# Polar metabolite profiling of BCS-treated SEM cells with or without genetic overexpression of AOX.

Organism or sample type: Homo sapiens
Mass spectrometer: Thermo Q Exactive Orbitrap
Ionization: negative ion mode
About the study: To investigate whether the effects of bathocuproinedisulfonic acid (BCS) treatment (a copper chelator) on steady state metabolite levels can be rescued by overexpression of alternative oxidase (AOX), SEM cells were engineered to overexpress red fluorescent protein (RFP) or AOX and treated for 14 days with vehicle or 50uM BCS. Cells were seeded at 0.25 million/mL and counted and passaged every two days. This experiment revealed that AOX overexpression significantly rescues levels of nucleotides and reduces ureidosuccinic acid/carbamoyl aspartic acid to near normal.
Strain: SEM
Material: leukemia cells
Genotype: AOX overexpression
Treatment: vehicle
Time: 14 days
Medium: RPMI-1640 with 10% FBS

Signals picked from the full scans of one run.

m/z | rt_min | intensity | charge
275.964 | 12.36 | 2.0e5 | -
125.007 | 12.36 | 2.0e5 | -
185.112 | 12.36 | 1.8e5 | -
126.986 | 12.36 | 1.7e5 | -
182.009 | 12.36 | 1.6e5 | -
396.000 | 12.36 | 1.3e5 | 1
566.081 | 12.36 | 1.0e5 | 1
277.056 | 12.36 | 1.0e5 | -
237.967 | 12.36 | 1.0e5 | -
414.971 | 12.36 | 9.8e4 | -
251.971 | 12.36 | 9.3e4 | -
618.949 | 12.36 | 8.8e4 | 1
197.913 | 12.39 | 1.2e6 | -
481.977 | 12.39 | 8.8e5 | -
418.962 | 12.39 | 8.3e5 | -
135.986 | 12.39 | 7.3e5 | -
219.968 | 12.39 | 6.0e5 | -
125.994 | 12.39 | 4.4e5 | -
197.968 | 12.39 | 3.9e5 | -
247.009 | 12.39 | 3.7e5 | 1
156.996 | 12.39 | 3.6e5 | -
109.999 | 12.39 | 2.3e5 | -
109.007 | 12.39 | 2.3e5 | -
239.060 | 12.39 | 2.2e5 | -
96.004 | 12.39 | 1.8e5 | -
333.046 | 12.39 | 1.6e5 | -
261.149 | 12.39 | 1.3e5 | -
617.945 | 12.39 | 1.1e5 | -
360.970 | 12.39 | 7.3e4 | -
198.059 | 12.41 | 9.9e5 | -
154.996 | 12.41 | 5.5e5 | -
154.003 | 12.41 | 4.7e5 | -
108.992 | 12.41 | 4.0e5 | -
409.043 | 12.41 | 3.5e5 | -
251.470 | 12.41 | 2.1e5 | -
364.991 | 12.41 | 1.9e5 | -
170.995 | 12.41 | 1.8e5 | -
241.217 | 12.41 | 1.7e5 | -
137.036 | 12.41 | 1.2e5 | -
459.904 | 12.41 | 9.0e4 | -
425.073 | 12.41 | 8.7e4 | -
226.018 | 12.44 | 1.0e6 | -
212.002 | 12.44 | 8.1e5 | -
107.999 | 12.44 | 4.9e5 | -
168.984 | 12.44 | 4.9e5 | -
381.048 | 12.44 | 3.3e5 | -
122.025 | 12.44 | 2.0e5 | -
236.998 | 12.44 | 1.6e5 | -
95.980 | 12.44 | 1.5e5 | -
123.995 | 12.44 | 1.2e5 | -
366.970 | 12.44 | 1.1e5 | -
402.011 | 12.44 | 1.1e5 | -
127.076 | 12.44 | 9.6e4 | -
257.981 | 12.44 | 9.5e4 | -
269.248 | 12.44 | 9.3e4 | -
269.212 | 12.44 | 8.2e4 | -
335.016 | 12.44 | 8.2e4 | -
251.971 | 12.44 | 7.1e4 | -
503.946 | 12.46 | 1.7e5 | -
98.490 | 12.46 | 1.4e5 | -
187.098 | 12.46 | 1.3e5 | -
177.029 | 12.46 | 1.2e5 | -
482.978 | 12.46 | 1.2e5 | -
98.967 | 12.46 | 1.2e5 | -
144.111 | 12.46 | 1.1e5 | -
90.971 | 12.46 | 1.0e5 | -
359.025 | 12.46 | 8.7e4 | -
291.160 | 12.46 | 8.3e4 | -
116.035 | 12.46 | 7.5e4 | -
385.062 | 12.46 | 7.3e4 | -
393.986 | 12.46 | 6.4e4 | -
380.052 | 12.48 | 8.7e4 | -
174.012 | 12.49 | 2.1e5 | -
205.160 | 12.49 | 1.7e5 | -
171.987 | 12.49 | 1.5e5 | -
460.900 | 12.49 | 1.5e5 | -
113.024 | 12.49 | 1.5e5 | -
185.112 | 12.49 | 1.1e5 | -
354.960 | 12.49 | 1.0e5 | -
227.021 | 12.49 | 1.0e5 | -
109.040 | 12.49 | 9.3e4 | -
242.176 | 12.49 | 8.4e4 | -
143.035 | 12.49 | 8.3e4 | -
408.046 | 12.49 | 8.2e4 | -
322.980 | 12.49 | 7.0e4 | -
304.079 | 12.52 | 1.9e5 | -
131.035 | 12.52 | 1.6e5 | -
251.971 | 12.52 | 7.0e4 | -
163.113 | 12.52 | 6.5e4 | -
111.020 | 12.52 | 6.4e4 | -
85.029 | 12.54 | 4.8e5 | -
166.054 | 12.54 | 2.1e5 | -
349.041 | 12.54 | 1.6e5 | -
71.014 | 12.54 | 1.3e5 | -
154.048 | 12.54 | 8.5e4 | -
112.012 | 12.54 | 8.2e4 | -
183.103 | 12.54 | 7.4e4 | -
241.145 | 12.54 | 7.3e4 | -
220.147 | 12.54 | 6.8e4 | -
259.961 | 12.56 | 7.8e4 | -
115.076 | 12.57 | 8.6e5 | 1
319.031 | 12.57 | 3.1e5 | -
83.014 | 12.57 | 1.8e5 | -
73.029 | 12.57 | 1.7e5 | -
235.170 | 12.57 | 1.3e5 | -
98.025 | 12.57 | 1.2e5 | -
339.057 | 12.57 | 8.6e4 | -
201.981 | 12.57 | 8.4e4 | -
103.040 | 12.57 | 8.1e4 | -
157.051 | 12.57 | 7.9e4 | -
133.087 | 12.57 | 7.9e4 | -
161.046 | 12.57 | 7.9e4 | -
276.983 | 12.57 | 7.8e4 | -
93.001 | 12.57 | 7.5e4 | -
152.035 | 12.57 | 6.8e4 | -
173.118 | 12.57 | 6.4e4 | -
74.991 | 12.59 | 1.5e5 | -
150.002 | 12.59 | 1.4e5 | -
351.057 | 12.59 | 1.1e5 | -
461.057 | 12.59 | 1.0e5 | -
155.071 | 12.59 | 7.4e4 | -
131.071 | 12.59 | 6.8e4 | -
133.014 | 12.59 | 6.5e4 | -
233.030 | 12.59 | 6.2e4 | -
516.965 | 12.62 | 1.5e5 | -
96.977 | 12.62 | 9.8e4 | -
201.113 | 12.62 | 8.5e4 | -
388.945 | 12.62 | 8.4e4 | -
112.999 | 12.64 | 6.2e4 | -
116.983 | 12.69 | 7.4e5 | -
112.988 | 12.69 | 2.1e5 | -
121.029 | 12.72 | 7.0e5 | -
422.087 | 12.72 | 6.4e4 | -
565.098 | 12.74 | 1.2e5 | -
503.981 | 12.74 | 1.1e5 | 1
185.118 | 12.77 | 9.9e4 | -
75.009 | 12.80 | 5.3e5 | -
147.030 | 12.80 | 5.1e5 | -
142.027 | 12.80 | 7.9e4 | -
427.054 | 12.82 | 8.3e4 | 1
116.983 | 12.82 | 1.3e6 | -
169.014 | 12.82 | 1.5e5 | -
97.029 | 12.82 | 1.4e5 | -
137.024 | 12.82 | 8.1e4 | -
88.988 | 12.82 | 6.5e4 | -
392.047 | 12.84 | 4.6e5 | -
125.024 | 12.85 | 7.0e5 | -
112.988 | 12.85 | 2.3e5 | -
199.008 | 12.85 | 1.8e5 | -
173.028 | 12.85 | 8.2e4 | -
408.042 | 12.85 | 7.3e4 | -
172.025 | 12.88 | 1.2e6 | -
393.050 | 12.88 | 7.7e4 | -
218.019 | 12.88 | 6.9e4 | -
356.026 | 12.90 | 1.3e5 | -
337.041 | 12.90 | 1.2e5 | -
312.036 | 12.93 | 8.6e5 | -
361.041 | 12.95 | 9.5e4 | -
121.029 | 12.95 | 7.3e5 | -
313.040 | 12.95 | 1.3e5 | -
158.893 | 12.98 | 1.3e5 | -
160.893 | 13.00 | 2.3e5 | -
159.066 | 13.00 | 9.8e4 | -
423.874 | 13.00 | 8.4e4 | -
417.871 | 13.00 | 7.1e4 | -
421.872 | 13.02 | 2.0e5 | -
579.028 | 13.02 | 1.7e5 | -
419.871 | 13.02 | 1.3e5 | -
521.983 | 13.03 | 4.3e5 | 1
543.951 | 13.03 | 2.7e5 | 1
156.895 | 13.03 | 2.0e5 | -
112.988 | 13.03 | 1.9e5 | -
164.895 | 13.03 | 1.5e5 | -
418.872 | 13.03 | 1.4e5 | -
496.849 | 13.03 | 1.0e5 | -
316.848 | 13.03 | 6.2e4 | -
349.042 | 13.05 | 4.1e5 | 1
499.849 | 13.05 | 1.4e5 | 1
497.848 | 13.05 | 1.2e5 | -
493.850 | 13.05 | 8.6e4 | -
498.849 | 13.05 | 7.8e4 | -
159.894 | 13.06 | 2.2e5 | -
271.472 | 13.08 | 8.6e4 | -
318.848 | 13.08 | 8.5e4 | -
240.871 | 13.08 | 7.4e5 | -
237.871 | 13.08 | 5.3e5 | -
236.870 | 13.08 | 3.3e5 | -
161.894 | 13.08 | 1.4e5 | -
415.873 | 13.08 | 1.3e5 | -
420.873 | 13.08 | 9.6e4 | -
189.004 | 13.11 | 1.3e6 | 1
162.893 | 13.11 | 3.4e5 | -
229.959 | 13.11 | 1.9e5 | -
242.873 | 13.13 | 3.0e5 | -
238.870 | 13.13 | 5.2e5 | -
234.872 | 13.13 | 4.8e5 | -
239.871 | 13.13 | 3.1e5 | -
208.976 | 13.16 | 7.1e4 | -
347.026 | 13.19 | 4.3e5 | 1
187.966 | 13.21 | 8.1e4 | -
364.991 | 13.24 | 2.3e5 | -
215.997 | 13.31 | 1.0e5 | -
136.964 | 13.37 | 1.0e5 | -
89.024 | 13.39 | 6.5e5 | 1
129.019 | 13.42 | 7.2e5 | -
127.004 | 13.47 | 5.9e5 | -
145.014 | 13.50 | 2.1e5 | -
115.076 | 13.52 | 6.9e5 | -
153.112 | 13.60 | 1.2e5 | -
231.948 | 13.60 | 1.1e5 | -
345.058 | 13.67 | 1.6e5 | -
229.976 | 13.70 | 2.7e5 | -
447.942 | 13.70 | 2.1e5 | 1
445.941 | 13.70 | 1.6e5 | -
441.943 | 13.70 | 1.4e5 | -
185.987 | 13.70 | 1.1e5 | -
304.056 | 13.70 | 1.0e5 | -
444.942 | 13.72 | 1.3e5 | -
446.943 | 13.72 | 1.0e5 | -
443.941 | 13.72 | 6.5e4 | -
240.051 | 13.73 | 8.0e5 | 1
342.045 | 13.73 | 7.9e5 | 1
110.025 | 13.73 | 3.6e5 | -
663.116 | 13.73 | 2.8e5 | 1
216.051 | 13.73 | 2.5e5 | -
159.528 | 13.73 | 1.8e5 | -
364.027 | 13.73 | 1.7e5 | 1
424.036 | 13.73 | 1.7e5 | 1
502.013 | 13.73 | 1.5e5 | 1
685.100 | 13.73 | 1.1e5 | 1
358.018 | 13.73 | 1.1e5 | -
146.046 | 13.73 | 9.1e4 | -
172.062 | 13.73 | 7.5e4 | -
284.041 | 13.73 | 6.7e4 | -
367.052 | 13.75 | 1.2e5 | -
516.967 | 13.78 | 9.6e4 | -
289.020 | 13.78 | 8.9e4 | -
237.124 | 14.06 | 1.2e5 | -
235.079 | 14.09 | 7.6e4 | -
129.019 | 14.12 | 7.4e5 | -
89.024 | 14.12 | 6.8e5 | -
347.026 | 14.12 | 3.9e5 | -
195.086 | 14.12 | 2.5e5 | -
131.083 | 14.14 | 4.8e5 | -
379.207 | 14.14 | 1.2e5 | -
369.198 | 14.14 | 1.2e5 | 1
138.093 | 14.17 | 1.8e5 | -
205.095 | 14.17 | 1.2e5 | -
183.113 | 14.19 | 1.3e6 | -
178.060 | 14.19 | 9.0e4 | -
112.988 | 14.22 | 1.6e5 | -
121.029 | 14.29 | 7.0e5 | -
115.076 | 14.29 | 6.8e5 | -
198.954 | 14.29 | 7.7e4 | -
442.932 | 14.39 | 1.3e5 | 1
194.906 | 14.40 | 5.0e5 | -
116.928 | 14.40 | 3.6e5 | -
195.906 | 14.40 | 7.5e4 | -
112.988 | 14.45 | 1.7e5 | -
371.462 | 14.45 | 7.9e4 | -
272.883 | 14.47 | 1.2e5 | -
254.982 | 14.55 | 5.9e5 | 1
112.988 | 14.63 | 1.5e5 | -
519.049 | 14.70 | 1.2e5 | 1
112.988 | 14.76 | 1.5e5 | -
213.999 | 14.79 | 2.5e5 | -
112.988 | 14.87 | 1.8e5 | -
112.988 | 14.97 | 2.6e5 | -
105.019 | 15.00 | 3.2e5 | -
254.981 | 15.05 | 1.0e5 | -
89.024 | 15.10 | 6.8e5 | -
115.076 | 15.10 | 6.1e5 | -
238.892 | 15.22 | 1.2e5 | -
258.921 | 15.23 | 1.1e5 | -
115.076 | 15.25 | 6.4e5 | -
105.019 | 15.25 | 3.1e5 | -
112.988 | 15.25 | 1.7e5 | -
410.988 | 15.25 | 1.2e5 | -
91.022 | 15.28 | 1.4e6 | -
129.019 | 15.28 | 5.4e5 | -
213.981 | 15.28 | 3.6e5 | -
378.988 | 15.28 | 3.1e5 | 1
432.942 | 15.28 | 2.1e5 | -
168.984 | 15.28 | 1.3e5 | -
167.976 | 15.31 | 1.4e5 | -
410.931 | 15.31 | 1.2e5 | -
411.017 | 15.33 | 7.9e4 | -
115.076 | 15.33 | 5.9e5 | -
426.955 | 15.33 | 2.2e5 | 1
212.973 | 15.33 | 1.2e5 | -
322.980 | 15.33 | 9.8e4 | -
454.923 | 15.33 | 8.0e4 | 1
366.970 | 15.35 | 1.2e5 | 1
410.982 | 15.38 | 8.4e4 | -
129.019 | 15.41 | 5.1e5 | -
444.947 | 15.51 | 1.2e5 | -
335.008 | 15.54 | 7.0e4 | -
115.076 | 15.56 | 6.4e5 | -
184.991 | 15.56 | 6.5e4 | -
141.002 | 15.59 | 1.9e5 | -
135.945 | 15.62 | 1.1e5 | -
129.019 | 15.64 | 5.2e5 | 1
406.903 | 15.67 | 1.3e5 | -
99.009 | 15.69 | 3.2e5 | -
351.003 | 15.74 | 6.8e4 | -
112.988 | 15.75 | 1.2e5 | -
271.987 | 15.80 | 1.3e5 | -
112.988 | 15.85 | 1.2e5 | -
779.963 | 15.85 | 6.7e4 | -
232.925 | 15.90 | 1.1e5 | -
389.475 | 15.90 | 6.6e4 | 2
121.029 | 15.93 | 6.6e5 | -
110.025 | 15.93 | 2.5e5 | -
115.076 | 16.01 | 6.5e5 | -
363.977 | 16.06 | 2.4e5 | -
154.947 | 16.08 | 1.8e5 | -
112.988 | 16.14 | 1.3e5 | -
105.019 | 16.21 | 3.1e5 | -
129.019 | 16.32 | 5.3e5 | -
112.988 | 16.32 | 1.6e5 | -
115.076 | 16.37 | 6.7e5 | -
172.958 | 16.40 | 5.1e5 | -
156.943 | 16.40 | 6.5e4 | -
328.925 | 16.53 | 1.7e5 | -
250.948 | 16.53 | 1.2e5 | -
121.029 | 16.55 | 6.3e5 | -
112.988 | 16.55 | 1.5e5 | -
401.960 | 16.68 | 7.0e4 | -
425.971 | 16.70 | 8.1e4 | 1
112.988 | 16.79 | 1.3e5 | -
121.029 | 16.81 | 6.1e5 | -
129.019 | 16.81 | 4.7e5 | -
99.009 | 16.81 | 3.1e5 | -
254.919 | 16.89 | 7.4e4 | -
115.076 | 16.97 | 6.4e5 | -
110.025 | 16.97 | 2.7e5 | -
314.886 | 17.00 | 7.5e4 | -
112.988 | 17.02 | 1.1e5 | -
112.988 | 17.15 | 1.4e5 | -
121.029 | 17.20 | 5.8e5 | -
110.025 | 17.20 | 2.6e5 | -
112.988 | 17.23 | 1.1e5 | -
154.960 | 17.28 | 6.7e4 | -
129.030 | 17.31 | 8.6e4 | -
172.970 | 17.33 | 9.1e4 | -
204.913 | 17.33 | 7.8e4 | -
180.958 | 17.33 | 6.6e4 | -
115.076 | 17.36 | 5.9e5 | -
112.988 | 17.41 | 1.1e5 | -
394.965 | 17.46 | 1.3e6 | 1
306.985 | 17.49 | 1.1e5 | -
396.960 | 17.49 | 1.0e5 | -
112.988 | 17.52 | 1.1e5 | -
244.906 | 17.52 | 8.1e4 | -
129.019 | 17.54 | 4.1e5 | -
310.877 | 17.56 | 6.6e4 | -
110.025 | 17.57 | 2.9e5 | -
94.993 | 17.57 | 2.4e5 | -
112.988 | 17.62 | 1.1e5 | -
120.972 | 17.62 | 7.2e4 | -
105.019 | 17.67 | 2.8e5 | -
155.108 | 17.67 | 6.5e4 | -
99.009 | 17.70 | 2.7e5 | -
944.027 | 17.70 | 8.4e4 | -
200.957 | 17.70 | 8.1e4 | -
143.108 | 17.72 | 1.0e6 | -
115.076 | 17.72 | 7.5e5 | -
121.029 | 17.72 | 7.4e5 | -
87.045 | 17.72 | 4.0e5 | -
438.929 | 17.72 | 1.7e5 | 1
260.952 | 17.72 | 1.1e5 | -
416.946 | 17.72 | 8.6e4 | -
431.030 | 17.72 | 7.1e4 | -
228.842 | 17.72 | 6.5e4 | -
134.985 | 17.72 | 6.3e4 | -
89.024 | 17.75 | 7.0e5 | -
860.387 | 17.75 | 1.0e5 | -
92.022 | 17.75 | 9.6e4 | -
222.915 | 17.75 | 8.3e4 | -
141.092 | 17.75 | 6.7e4 | -
163.015 | 17.77 | 1.1e5 | -
412.886 | 17.77 | 8.8e4 | -
122.962 | 17.80 | 1.7e5 | -
140.934 | 17.80 | 1.6e5 | -
189.007 | 17.80 | 7.2e4 | -
138.999 | 17.82 | 1.4e5 | -
188.871 | 17.82 | 1.0e5 | -
375.922 | 17.82 | 9.8e4 | -
334.734 | 17.82 | 8.0e4 | -
564.791 | 17.82 | 7.2e4 | -
246.930 | 17.82 | 6.6e4 | -
458.827 | 17.84 | 2.4e5 | -
244.906 | 17.84 | 6.2e4 | -
522.863 | 17.84 | 6.8e5 | -
162.952 | 17.84 | 1.8e5 | -
229.026 | 17.84 | 1.6e5 | -
266.929 | 17.84 | 1.5e5 | -
163.994 | 17.84 | 1.3e5 | -
70.313 | 17.84 | 1.0e5 | -
96.977 | 17.84 | 9.8e4 | -
